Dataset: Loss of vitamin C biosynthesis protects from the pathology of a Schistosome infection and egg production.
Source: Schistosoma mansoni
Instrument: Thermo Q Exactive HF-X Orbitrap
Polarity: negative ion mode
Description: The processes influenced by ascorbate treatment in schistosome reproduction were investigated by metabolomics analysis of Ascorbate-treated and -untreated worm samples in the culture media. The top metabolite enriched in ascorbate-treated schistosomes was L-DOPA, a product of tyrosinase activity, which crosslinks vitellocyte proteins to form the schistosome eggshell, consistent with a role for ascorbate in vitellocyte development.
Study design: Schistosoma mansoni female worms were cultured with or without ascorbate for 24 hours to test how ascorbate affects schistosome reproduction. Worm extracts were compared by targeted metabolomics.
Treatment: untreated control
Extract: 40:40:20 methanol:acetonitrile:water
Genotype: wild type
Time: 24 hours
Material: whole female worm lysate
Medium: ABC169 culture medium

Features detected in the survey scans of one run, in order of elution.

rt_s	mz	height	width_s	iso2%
88	310.283	2.0e5	28	-
88	209.057	2.0e5	7	-
88	172.062	1.7e5	10	-
88	235.134	1.5e5	10	-
90	841.580	6.6e5	10	-
90	892.607	3.7e5	9	-
90	867.595	3.1e5	15	-
90	255.212	1.8e5	7	-
91	255.160	6.5e5	3	-
91	191.056	1.9e5	24	-
91	155.005	1.6e5	11	-
94	72.993	2.0e5	7	-
94	177.040	1.8e5	9	-
94	88.042	1.3e5	24	-
95	72.009	1.3e5	8	-
97	73.029	9.2e5	35	-
97	132.868	8.9e5	17	-
97	138.020	6.1e5	14	-
97	195.139	5.7e5	11	-
97	105.960	3.6e5	14	-
97	170.833	2.5e5	16	-
97	183.066	2.2e5	19	-
97	254.080	2.2e5	8	-
97	229.145	1.8e5	13	-
97	254.148	1.8e5	8	-
97	104.035	1.7e5	18	-
97	315.064	1.6e5	9	-
97	147.030	1.5e5	16	-
97	136.078	1.3e5	16	-
97	261.135	1.2e5	8	-
98	307.112	1.5e6	19	-
98	221.155	6.1e5	9	-
98	229.135	5.2e5	10	-
98	207.139	4.2e5	9	-
98	119.037	3.3e5	26	-
98	86.025	2.6e5	9	-
98	173.045	1.9e5	10	-
98	219.087	1.7e5	19	-
98	446.190	1.6e5	17	-
98	101.026	1.4e5	11	-
